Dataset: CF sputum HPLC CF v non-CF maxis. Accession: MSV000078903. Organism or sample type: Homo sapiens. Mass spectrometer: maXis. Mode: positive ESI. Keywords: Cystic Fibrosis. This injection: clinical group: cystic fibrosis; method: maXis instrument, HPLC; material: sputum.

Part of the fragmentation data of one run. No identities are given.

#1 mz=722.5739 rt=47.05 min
# Ion m/z	abundance
184.073	100
685.435	40
226.952	19
164.011	18
540.479	11
362.922	10
686.431	9
120.966	9
431.909	8
681.466	8
542.501	8
561.517	8
146.980	8
185.073	8
242.928	7
719.572	7
146.003	7
541.484	7
497.269	7
666.481	7
679.470	6
97.074	6
439.223	6
719.424	6
58.006	6
186.092	5
245.951	5
244.929	5
457.285	5
307.356	5
337.280	5
158.957	5
664.472	5

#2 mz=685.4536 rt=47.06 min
# Ion m/z	abundance
226.953	100
264.267	64
265.957	57
444.334	52
277.220	43
287.004	39
463.384	39
359.041	37
619.521	37
616.174	36
561.090	34
546.533	30
158.963	27
362.928	23

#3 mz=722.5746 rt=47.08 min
# Ion m/z	abundance
184.073	100
685.434	34
164.010	33
664.475	16
681.479	12
686.434	12
226.949	12
185.077	10
145.996	10
120.967	8
176.990	8
542.500	8
581.490	8
679.468	8
146.982	8
666.469	7
149.852	6
279.279	6
599.528	6
153.057	6
378.907	6
541.464	6
204.183	6
280.270	6
497.280	6
685.525	6
362.923	5
386.254	5
682.489	5
95.084	5
106.952	5
363.936	5

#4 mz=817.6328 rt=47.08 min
# Ion m/z	abundance
226.951	100
362.927	58
294.936	55
757.509	43
242.929	38
184.078	32
228.960	32
234.054	30
448.337	29
463.204	29
559.315	28
158.963	26
566.886	26
430.913	25
746.564	25
498.888	23
815.655	22
758.516	20

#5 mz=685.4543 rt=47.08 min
# Ion m/z	abundance
184.071	100
226.948	97
264.269	97
133.064	74
362.985	71
417.150	66
186.127	61
617.486	61
229.137	58
158.962	55
240.087	53
265.260	53
461.396	50
618.510	50
683.431	45
430.912	42
683.524	34

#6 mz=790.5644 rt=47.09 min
# Ion m/z	abundance
722.554	100
723.556	35
184.074	32
724.552	13
226.950	11
362.928	11
158.965	10
731.502	10
242.930	10
164.010	8
744.531	8
294.940	7
142.930	7
374.302	7
466.810	7
498.884	7
726.580	7
732.488	7
731.805	6
265.959	6
522.233	6
582.846	6
787.222	6
186.078	6
541.468	6
788.523	6
244.918	5
522.079	5
607.512	5
723.640	5
736.524	5
446.883	5
732.534	5
787.537	5
430.903	4

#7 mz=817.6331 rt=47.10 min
# Ion m/z	abundance
226.955	100
757.515	66
184.072	29
815.939	28
158.965	27
294.937	27
323.294	27
485.187	27
164.007	26
89.943	24
498.886	24
614.432	24
671.464	24
380.350	23
409.193	23
430.910	23
573.153	23
362.920	22
757.474	21
761.532	16

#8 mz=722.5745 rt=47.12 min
# Ion m/z	abundance
184.073	100
226.948	22
685.438	20
164.009	17
185.075	10
561.530	8
664.460	8
681.493	7
497.273	6
559.505	6
337.277	6
666.478	6
682.499	6
542.492	5
720.566	5
116.083	5
120.970	5
145.993	5
607.371	5
680.465	5
125.000	4
665.459	4
719.558	4
146.977	4
562.522	4
650.660	4
685.565	4

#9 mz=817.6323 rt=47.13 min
# Ion m/z	abundance
226.952	100
430.915	78
157.080	64
362.926	54
761.560	48
633.521	41
340.152	40
242.852	37
361.177	37
408.160	37
745.666	37
792.615	37
198.972	35
815.548	33
156.140	32
158.967	32
337.093	30
338.969	30
548.223	30
758.542	29
146.983	27
815.597	27
547.284	22

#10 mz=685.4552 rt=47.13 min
# Ion m/z	abundance
265.275	100
264.268	93
362.924	83
683.514	83
469.378	79
491.483	76
619.534	72
487.125	69
547.386	69
226.952	65
682.568	65
683.287	65
683.563	65

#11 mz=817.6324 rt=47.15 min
# Ion m/z	abundance
226.953	100
362.927	30
184.073	29
685.470	26
430.921	22
520.522	21
112.062	20
638.586	20
187.083	19
507.268	19
164.010	18
227.965	18
144.123	17
291.226	17
393.302	17
761.510	17
88.063	17
125.005	17
153.119	17
409.149	17
434.889	17
754.580	17
757.504	17
761.552	13
746.507	12

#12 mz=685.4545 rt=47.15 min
# Ion m/z	abundance
264.267	100
226.950	42
158.965	40
342.245	27
153.047	23
619.503	23
254.273	21
283.281	21
512.426	21
129.984	20
252.270	20
265.275	18
623.425	18
663.329	18
671.444	18
683.171	16
282.278	15
362.921	15

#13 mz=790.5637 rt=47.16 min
# Ion m/z	abundance
722.557	100
723.554	41
184.072	36
226.951	32
430.906	18
724.559	17
725.556	14
790.575	13
731.486	12
744.536	12
242.925	10
651.538	10
130.157	9
420.886	9
733.512	9
393.292	8
609.500	8
683.501	8
735.535	8
317.178	8
413.265	8
494.401	8
729.264	8
158.961	8
379.385	8
446.891	8
721.618	8
146.983	7
197.080	7
745.539	7
666.485	6
731.540	6
607.544	6
362.929	5

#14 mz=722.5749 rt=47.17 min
# Ion m/z	abundance
184.074	100
685.433	42
164.007	34
226.953	25
540.466	17
664.464	14
679.470	13
686.427	11
244.924	11
439.223	11
541.465	10
185.081	9
665.458	9
720.447	9
498.269	8
561.521	8
120.966	8
264.234	8
681.498	8
185.022	7
430.909	7
95.085	7
100.865	7
247.231	7
666.473	7
182.024	6
186.079	6
347.289	6
497.281	6
542.424	6
583.526	6
158.962	6
169.167	6
242.924	6
378.909	6
441.221	6

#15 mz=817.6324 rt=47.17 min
# Ion m/z	abundance
184.070	100
362.927	83
226.948	48
761.535	46
301.069	43
258.037	34
365.143	34
148.987	32
313.204	32
425.323	32
616.587	32
156.143	31
185.073	31
258.082	31
319.213	31
212.099	29
531.845	29
164.008	28
757.521	28
685.425	26
759.523	26
762.540	25

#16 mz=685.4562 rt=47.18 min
# Ion m/z	abundance
264.267	100
237.108	48
226.950	39
249.147	33
104.105	29
229.089	28
265.266	28
60.975	27
430.913	27
411.105	25
444.327	25
664.317	25
682.376	24
502.495	17

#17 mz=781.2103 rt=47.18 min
# Ion m/z	abundance
184.072	100
242.923	76
387.285	59
158.961	44
413.257	44
185.070	42
393.299	40
722.548	37
440.165	36
430.909	35
779.571	35
270.222	32
120.970	31
181.089	29
123.094	27
310.907	27
414.264	27
226.945	26
284.986	26
392.289	26
638.606	26
779.182	26
106.956	24
159.082	24
299.064	24
355.065	24
363.286	24
443.262	24
649.468	24
294.931	23
721.472	22
777.565	22
361.281	21
164.009	18
362.936	18

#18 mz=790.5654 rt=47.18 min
# Ion m/z	abundance
722.552	100
723.555	50
724.571	27
184.073	17
226.950	12
790.572	11
724.648	11
303.135	9
112.106	8
222.063	7
325.205	7
443.333	7
430.911	7
105.075	6
135.000	6
261.141	6
146.978	6
227.956	6
447.905	6
585.508	6
720.368	6
787.496	6
731.498	5
242.926	5
362.926	5
725.548	5
735.524	5
265.963	5
451.221	5
732.481	5
788.179	4

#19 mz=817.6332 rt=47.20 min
# Ion m/z	abundance
226.954	100
362.925	63
757.499	51
335.212	34
158.966	33
613.531	32
747.512	30
156.137	28
164.008	27
475.943	27
265.253	25
545.136	25
360.202	24
451.297	24
511.400	24
638.561	24

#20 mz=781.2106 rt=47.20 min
# Ion m/z	abundance
184.074	100
146.980	74
185.081	69
226.952	67
362.931	67
378.901	61
387.281	57
393.294	54
301.214	48
777.554	46
199.152	44
203.178	44
191.184	41
338.317	41
164.010	39
120.969	38
158.961	36
333.337	36
146.005	34
335.325	34
389.422	33
643.474	33
703.884	33
723.338	33
779.214	33
129.117	31
295.247	31
337.283	31
448.135	31
639.574	31
430.920	26
361.272	25
702.846	25

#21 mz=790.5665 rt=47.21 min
# Ion m/z	abundance
722.554	100
723.555	82
184.074	34
731.506	17
226.949	16
430.919	13
724.564	11
129.108	10
725.560	10
790.575	8
498.906	8
788.190	8
735.521	7
664.484	7
721.393	6
734.537	6
735.721	6
164.012	6
174.935	6
362.921	6
587.323	6
724.087	6
393.317	6
667.482	6
745.588	6
607.493	5
665.466	4
666.471	4
733.515	4
744.536	4
732.507	4
745.538	4

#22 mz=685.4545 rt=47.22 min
# Ion m/z	abundance
683.506	100
616.145	97
445.334	90
265.960	76
598.492	76
682.501	76
363.937	72
502.503	72
264.270	69
265.267	69
281.247	69
282.283	69
513.354	69
683.456	69
279.117	66
283.271	66
184.080	59
226.956	55
362.938	55

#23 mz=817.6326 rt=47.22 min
# Ion m/z	abundance
430.923	100
157.088	78
227.953	63
135.000	61
226.955	61
405.931	61
136.111	59
725.924	59
362.923	56
301.224	51
325.145	51
546.275	51
749.524	49
184.071	46
294.929	46
365.311	46
662.398	46
678.557	46
757.514	41
164.004	37
815.706	37
758.523	32

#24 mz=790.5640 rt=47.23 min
# Ion m/z	abundance
722.555	100
723.552	57
226.954	24
724.559	19
430.912	13
362.930	12
732.495	10
184.077	10
745.541	10
736.515	9
733.507	9
529.254	8
731.487	8
725.565	8
735.522	7
388.286	7
585.519	7
609.545	7
664.469	7
520.400	7
177.165	6
430.951	6
164.008	6
366.909	6
613.453	6
651.544	6
786.610	6
124.086	6
146.977	6
242.917	6
291.115	6
341.117	6
432.926	6
551.352	6
197.080	5
294.938	5

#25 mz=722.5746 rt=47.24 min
# Ion m/z	abundance
184.074	100
685.438	49
164.008	28
664.460	18
680.469	16
686.438	12
679.460	10
666.472	9
497.276	8
185.077	8
226.950	7
582.492	7
682.473	7
719.429	7
720.592	6
107.086	5
299.292	5
378.893	5
667.483	5
165.027	5
360.290	5
119.084	5
243.932	5
380.901	5
441.214	5
707.186	5
294.949	4
337.271	4
390.279	4
442.246	4
583.519	4
279.266	4
337.130	4
439.249	4

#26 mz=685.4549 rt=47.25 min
# Ion m/z	abundance
226.951	100
264.267	61
683.423	57
158.966	54
184.071	41
310.914	41
298.912	39
683.590	37
490.479	36
164.007	34
263.250	34
620.521	27
619.509	23

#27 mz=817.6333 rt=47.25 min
# Ion m/z	abundance
184.073	100
226.952	78
294.940	69
362.926	65
498.898	65
430.921	59
747.514	47
134.061	45
190.959	45
611.572	45
461.047	43
750.577	43
122.104	39
146.984	39
452.308	39
150.125	37
158.962	37
191.181	37
303.157	37
514.873	37
757.529	37
761.543	37
762.562	35
746.507	29
748.523	27

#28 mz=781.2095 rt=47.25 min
# Ion m/z	abundance
184.074	100
164.011	68
362.946	67
393.300	62
498.910	59
226.954	58
158.967	57
361.274	52
779.190	46
387.291	45
242.924	41
294.947	41
146.983	36
769.023	36
294.889	35
710.781	35
123.090	33
356.068	33
149.130	32
164.119	32
340.299	32
120.964	30
509.209	30
743.340	30
413.276	29
452.286	29
122.102	28
269.235	28
336.334	28
512.188	28
758.589	28
641.478	25
778.578	22
418.309	20

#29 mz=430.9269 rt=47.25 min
# Ion m/z	abundance
158.965	100
226.953	34
311.291	12
367.290	10
166.052	9
176.972	9
227.951	8
429.327	8
428.269	7
90.977	6
159.967	5

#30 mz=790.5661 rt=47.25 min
# Ion m/z	abundance
722.553	100
723.564	35
226.953	16
726.573	14
294.943	12
745.553	11
430.915	11
184.074	11
724.552	10
790.560	10
786.181	10
725.566	9
242.930	9
185.079	7
401.953	7
449.201	7
124.091	7
270.990	7
362.937	7
158.964	6
570.857	6
120.084	6
447.887	6
641.449	6
164.013	6
243.941	6
378.898	6
664.456	6
141.169	6
310.904	6
787.205	6
731.517	5
732.493	5
734.512	5
744.525	5
788.495	5

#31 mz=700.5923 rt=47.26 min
# Ion m/z	abundance
264.270	100
226.953	69
184.075	44
520.511	23
265.273	23
362.927	17
339.286	12
282.281	11
337.274	10
502.497	9
294.946	7
521.518	6
430.913	6
158.967	6
682.568	6
363.931	5
283.283	5
252.270	5
683.565	5
364.261	5
503.504	4

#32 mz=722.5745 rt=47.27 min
# Ion m/z	abundance
184.074	100
685.438	45
226.951	23
185.079	19
686.447	17
164.011	16
666.477	12
541.480	11
397.278	10
158.963	9
242.926	9
337.274	8
540.471	8
228.960	7
379.932	6
681.495	6
720.448	6
679.463	6
109.096	5
146.982	5
497.283	5
99.881	5
120.969	5
665.461	5
103.883	5
263.237	5
398.943	5
457.230	5
542.489	5
119.086	4
279.277	4
339.294	4
600.561	4

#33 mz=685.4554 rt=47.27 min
# Ion m/z	abundance
264.270	100
226.953	82
158.967	78
253.273	45
217.188	37
362.940	34
342.319	32
380.897	32
547.089	32
265.270	31
293.225	31
652.249	29
682.492	28
682.557	28
401.924	22

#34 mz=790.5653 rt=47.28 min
# Ion m/z	abundance
722.555	100
723.555	52
184.075	25
724.558	18
226.954	15
362.931	13
735.528	12
498.896	11
744.545	10
430.926	9
733.519	9
355.142	9
744.509	8
223.149	8
406.945	8
521.880	8
129.144	7
367.339	7
664.467	7
62.994	7
130.161	7
146.979	7
245.150	7
447.909	7
732.520	7
197.083	6
217.120	6
348.063	6
422.377	6
603.190	6
615.483	6
242.931	6
736.541	5
790.576	5
731.503	5

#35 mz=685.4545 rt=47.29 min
# Ion m/z	abundance
158.962	100
226.950	98
264.269	83
296.153	52
401.939	52
362.925	50
448.396	50
616.134	50
683.429	50
184.077	48
263.237	48
504.523	48
615.137	48
411.320	45
265.966	38
620.546	38
683.521	36
683.667	36
465.215	31

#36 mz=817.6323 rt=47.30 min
# Ion m/z	abundance
430.905	100
184.074	73
757.521	73
226.951	70
365.113	57
135.009	55
157.080	50
337.222	50
618.264	50
242.920	45
369.274	45
122.099	43
157.143	43
223.135	43
746.520	43
498.902	39
814.561	36
164.013	34
362.942	34
685.430	32

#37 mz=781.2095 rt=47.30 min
# Ion m/z	abundance
184.075	100
362.925	57
226.951	52
158.962	46
146.979	39
642.485	34
392.291	33
301.069	32
241.924	30
387.283	29
778.585	29
177.991	26
430.914	26
122.097	25
451.184	25
466.261	25
634.900	25
640.561	25
643.540	25
420.340	24
113.131	23
120.969	23
394.294	23
644.544	23
722.577	23
735.512	23
287.736	22
361.306	22
489.322	22
717.406	22
722.476	21
307.300	20
777.551	18
779.204	18
637.564	15

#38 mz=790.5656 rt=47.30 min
# Ion m/z	abundance
722.553	100
723.555	27
184.075	18
725.540	16
724.559	13
158.962	10
732.473	8
226.951	8
362.925	8
447.897	7
736.524	7
132.993	6
242.926	6
788.156	6
170.123	6
146.988	6
347.058	6
384.269	6
587.368	6
731.523	6
108.084	5
430.920	5
736.563	5
786.220	5
294.936	5
787.174	5
788.547	5
790.573	5
125.085	5
130.158	5
225.260	5
678.189	5
127.085	5
164.005	5
418.256	5
727.591	5

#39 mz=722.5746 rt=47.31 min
# Ion m/z	abundance
184.074	100
685.435	48
164.009	27
242.927	23
226.953	18
664.461	15
581.499	12
686.443	11
679.457	11
498.288	10
666.469	10
185.075	8
681.472	8
499.286	8
719.417	7
542.494	7
184.109	6
540.471	5
66.965	5
680.473	5
375.254	5
123.114	5
279.274	5
542.505	5
543.491	5
439.240	5
720.444	5

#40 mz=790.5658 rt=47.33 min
# Ion m/z	abundance
722.554	100
723.558	53
226.952	22
184.073	18
724.548	16
790.576	10
430.920	9
735.535	9
362.928	8
726.559	8
731.510	8
744.533	7
664.481	7
413.262	6
612.523	6
722.741	6
446.996	6
463.227	6
164.010	5
257.160	5
745.152	5
130.159	5
146.985	5
447.902	5
647.491	5
666.498	5
203.048	5
449.416	5
452.261	5
723.709	5
788.526	5
242.921	4
725.576	4
265.967	4
498.900	4
